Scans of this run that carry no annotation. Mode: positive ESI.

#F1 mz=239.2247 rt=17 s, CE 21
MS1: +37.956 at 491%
[158.937, 40],[102.128, 100]
[89.060, 45]

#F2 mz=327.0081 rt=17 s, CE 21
[159.014, 88],[140.820, 85]
[138.132, 85],[133.843, 100]

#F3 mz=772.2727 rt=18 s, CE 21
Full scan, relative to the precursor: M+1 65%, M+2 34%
[684.031, 15],[549.043, 15]
[369.121, 18],[203.086, 100]
[199.779, 13],[142.189, 13]
[134.925, 12]

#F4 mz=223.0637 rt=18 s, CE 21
[223.064, 100],[161.090, 15]
[149.023, 16],[105.084, 16]
[98.928, 17]

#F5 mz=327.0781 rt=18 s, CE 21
[327.077, 100],[229.069, 28]
[223.130, 27],[68.075, 30]

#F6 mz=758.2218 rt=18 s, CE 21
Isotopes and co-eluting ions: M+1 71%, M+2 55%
[758.221, 100],[689.219, 3]
[503.107, 11],[429.089, 11]
[415.037, 16],[400.011, 3]
[359.028, 20],[355.070, 13]
[341.017, 8],[303.728, 3]
[299.062, 32],[281.051, 12]
[239.095, 7],[225.043, 5]
[221.084, 8],[203.085, 13]
[167.056, 3],[149.045, 11]

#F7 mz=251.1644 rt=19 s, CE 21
[251.164, 100],[223.075, 17]
[189.126, 15],[187.887, 14]
[143.124, 18],[107.067, 15]
[98.984, 19]

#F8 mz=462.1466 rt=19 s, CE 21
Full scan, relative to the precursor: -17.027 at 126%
[411.167, 31],[354.013, 30]
[229.200, 34],[202.078, 100]
[168.027, 29],[101.915, 32]
[55.990, 30],[50.906, 31]

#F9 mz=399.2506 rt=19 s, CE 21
[399.251, 21],[202.078, 100]
[161.123, 17],[137.020, 17]
[131.053, 17],[60.965, 16]
[54.058, 15]

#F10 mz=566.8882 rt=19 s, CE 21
[555.628, 16],[420.054, 15]
[360.962, 16],[203.084, 17]
[202.078, 100],[66.880, 16]

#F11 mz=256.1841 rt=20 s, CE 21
[256.184, 100],[207.080, 2]
[202.078, 11],[194.009, 15]
[158.201, 2],[111.024, 2]
[53.937, 2]

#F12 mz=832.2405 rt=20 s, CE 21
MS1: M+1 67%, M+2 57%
[832.241, 100],[629.569, 6]
[429.088, 6],[415.037, 9]
[395.244, 5],[359.030, 9]
[355.070, 54],[299.061, 18]
[281.051, 9],[273.217, 5]
[239.095, 8],[221.085, 8]
[203.083, 6],[202.078, 30]
[114.035, 5],[113.870, 5]
[100.905, 5]

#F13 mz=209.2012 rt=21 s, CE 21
[209.201, 100],[203.084, 3]
[202.078, 15],[192.825, 2]
[149.023, 3],[124.949, 2]
[104.042, 2],[95.020, 2]
[71.960, 2],[69.076, 2]

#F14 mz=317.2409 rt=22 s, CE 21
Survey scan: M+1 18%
[299.161, 36],[203.085, 100]
[202.876, 23],[181.850, 23]
[122.870, 23],[102.128, 71]
[95.999, 23],[92.945, 20]
[68.940, 19]

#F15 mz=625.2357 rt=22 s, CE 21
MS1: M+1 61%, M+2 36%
[625.233, 100],[528.381, 78]
[423.967, 79],[419.495, 79]
[370.234, 71],[340.011, 80]
[295.102, 79],[239.234, 64]
[151.041, 70],[74.982, 65]

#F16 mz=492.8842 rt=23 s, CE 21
[492.884, 12],[256.189, 8]
[250.265, 9],[158.964, 32]
[102.128, 100]

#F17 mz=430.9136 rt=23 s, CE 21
[203.085, 100],[195.963, 19]
[158.964, 100],[134.951, 17]
[98.984, 23],[60.053, 16]

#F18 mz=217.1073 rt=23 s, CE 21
[217.107, 100],[173.081, 21]
[155.070, 16]

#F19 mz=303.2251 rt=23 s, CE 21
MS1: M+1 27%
[209.921, 30],[203.844, 31]
[193.952, 28],[102.128, 100]
[77.087, 35]

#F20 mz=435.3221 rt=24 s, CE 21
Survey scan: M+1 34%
[250.310, 19],[203.085, 100]
[202.066, 39],[182.149, 21]
[127.826, 21],[127.023, 20]
[126.038, 18],[80.009, 18]
[58.084, 19]

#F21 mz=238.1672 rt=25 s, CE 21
[238.167, 100],[195.190, 6]
[193.806, 6],[132.089, 23]
[131.086, 14],[101.912, 6]

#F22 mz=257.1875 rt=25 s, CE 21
[257.187, 100],[239.073, 10]
[236.929, 10],[224.014, 12]
[203.085, 65],[179.841, 11]
[109.972, 10],[63.096, 11]

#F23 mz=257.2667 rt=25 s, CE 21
[257.267, 100],[248.123, 13]
[208.258, 12],[73.957, 15]
[61.901, 13],[56.941, 12]

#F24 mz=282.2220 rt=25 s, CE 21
[282.222, 100],[101.962, 16]
[86.930, 15],[71.946, 17]
[50.006, 19]

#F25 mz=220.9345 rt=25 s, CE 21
[203.085, 100],[177.834, 21]
[90.977, 84]

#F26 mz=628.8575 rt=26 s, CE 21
[625.068, 100],[522.398, 87]
[492.878, 85],[288.361, 74]
[278.717, 81],[242.289, 82]
[238.119, 74],[158.965, 85]
[106.966, 72],[100.041, 72]
[84.011, 77],[74.894, 90]

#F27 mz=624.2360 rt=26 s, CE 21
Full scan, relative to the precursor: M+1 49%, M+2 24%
[477.954, 62],[437.518, 64]
[238.824, 55],[202.090, 100]
[138.111, 52]

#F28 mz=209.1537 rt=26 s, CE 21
[209.153, 100],[76.880, 16]

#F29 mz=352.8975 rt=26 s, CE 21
[346.784, 14],[326.667, 18]
[310.872, 13],[280.046, 15]
[269.851, 13],[203.086, 100]
[138.015, 15],[80.948, 20]
[78.888, 14]

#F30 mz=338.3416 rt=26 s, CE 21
[338.341, 100],[140.861, 10]
[133.976, 10],[102.883, 9]
[51.907, 10]

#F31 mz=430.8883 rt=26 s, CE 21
[158.964, 100],[113.051, 18]
[104.048, 24],[98.984, 44]
[55.041, 20]

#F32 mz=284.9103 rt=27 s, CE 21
[203.086, 100],[80.948, 23]

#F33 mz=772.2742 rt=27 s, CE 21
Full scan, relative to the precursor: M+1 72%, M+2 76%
[295.480, 63],[273.487, 60]
[184.073, 100],[177.625, 68]
[154.337, 51],[146.307, 56]
[134.160, 52],[112.490, 55]
[97.704, 69],[96.612, 55]
[92.386, 52],[81.170, 49]

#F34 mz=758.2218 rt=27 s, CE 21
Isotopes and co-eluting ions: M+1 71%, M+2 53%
[758.221, 100],[681.730, 3]
[607.632, 3],[503.106, 14]
[429.089, 14],[415.035, 12]
[359.028, 17],[355.070, 14]
[341.018, 8],[317.321, 2]
[316.772, 3],[299.717, 3]
[299.061, 27],[281.051, 15]
[239.095, 5],[225.042, 3]
[221.084, 7],[214.854, 2]
[202.066, 5],[167.055, 3]
[149.045, 10]

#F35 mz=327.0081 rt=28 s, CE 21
[196.032, 84],[194.780, 70]
[57.079, 100]

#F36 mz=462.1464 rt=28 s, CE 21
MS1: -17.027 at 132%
[390.466, 100],[373.753, 91]
[109.101, 88],[108.639, 85]
[92.713, 87],[64.434, 83]

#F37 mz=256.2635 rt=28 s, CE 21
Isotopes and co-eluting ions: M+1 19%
[256.263, 100],[194.009, 12]
[166.816, 1],[135.945, 1]
[129.904, 1],[128.053, 1]
[124.160, 1],[87.108, 1]
[68.891, 1]

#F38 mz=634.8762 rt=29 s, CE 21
[483.842, 86],[369.283, 82]
[366.061, 80],[362.415, 100]
[243.772, 84],[233.053, 83]

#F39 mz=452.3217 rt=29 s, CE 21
[413.121, 18],[369.069, 17]
[336.710, 19],[320.946, 19]
[217.897, 18],[203.085, 100]
[195.109, 16],[109.071, 17]
[59.989, 20]

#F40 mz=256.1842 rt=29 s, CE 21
[256.184, 100],[203.085, 13]
[194.009, 11]

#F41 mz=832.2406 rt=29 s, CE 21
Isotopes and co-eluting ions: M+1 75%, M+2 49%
[832.238, 100],[429.089, 11]
[415.037, 7],[390.114, 6]
[359.030, 7],[356.106, 7]
[355.070, 61],[299.062, 23]
[281.050, 13],[239.095, 13]
[221.084, 13],[170.798, 6]
[154.892, 6],[152.124, 6]

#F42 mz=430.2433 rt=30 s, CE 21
[430.245, 39],[378.867, 30]
[307.337, 28],[294.879, 37]
[158.964, 100],[132.064, 28]
[98.984, 42],[84.996, 32]

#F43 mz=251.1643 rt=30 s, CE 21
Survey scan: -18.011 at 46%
[251.164, 70],[242.923, 15]
[223.075, 20],[217.189, 14]
[203.085, 100],[172.945, 13]
[153.107, 13],[132.842, 14]
[102.061, 12],[87.027, 15]
[67.054, 13],[62.002, 12]
[61.988, 13],[58.009, 15]

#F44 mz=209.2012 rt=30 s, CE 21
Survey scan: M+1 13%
[209.201, 100],[200.132, 2]
[186.999, 2],[121.024, 2]
[96.934, 2]

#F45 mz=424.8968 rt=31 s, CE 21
[424.897, 59],[409.476, 15]
[288.921, 18],[219.230, 17]
[203.085, 100],[158.964, 90]
[50.055, 15]

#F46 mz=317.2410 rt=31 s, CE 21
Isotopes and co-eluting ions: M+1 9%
[211.166, 36],[102.128, 100]
[53.076, 32]

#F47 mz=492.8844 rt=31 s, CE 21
[492.885, 10],[413.466, 8]
[356.910, 9],[228.889, 9]
[203.081, 10],[202.078, 44]
[158.964, 29],[102.128, 100]

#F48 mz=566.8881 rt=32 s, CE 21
[320.755, 16],[203.086, 17]
[202.077, 100],[173.897, 15]
[158.964, 29],[141.891, 17]

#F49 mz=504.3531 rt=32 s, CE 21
[439.818, 18],[424.081, 17]
[285.829, 16],[202.077, 100]
[191.936, 15],[153.845, 17]
[146.937, 17],[143.998, 15]
[104.955, 16],[87.038, 20]

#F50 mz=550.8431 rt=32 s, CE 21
[541.098, 20],[375.998, 18]
[372.740, 18],[203.085, 20]
[202.078, 100],[165.908, 18]
[162.098, 21],[159.954, 18]

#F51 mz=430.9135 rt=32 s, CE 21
[430.917, 17],[275.285, 14]
[238.994, 15],[203.085, 16]
[202.078, 100],[162.904, 12]
[158.964, 85],[130.044, 15]
[116.009, 16]

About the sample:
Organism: Homo sapiens; human cytomegalovirus
Instrument: Thermo Orbitrap Exploris 240
Study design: Human foreskin fibroblasts infected with HCMV were treated with the viral DNA synthesis inhibitor phosphonoacetic acid or water vehicle. The study tests whether late viral gene expression is required for the increase in phosphatidylcholine lipids seen in infection.
Sample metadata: time: 72 hours post infection; strain: primary human foreskin fibroblasts (HFF); treatment: HCMV infection with vehicle (water); method: positive mode, reversed phase C18; material: cultured primary fibroblast cells
Project: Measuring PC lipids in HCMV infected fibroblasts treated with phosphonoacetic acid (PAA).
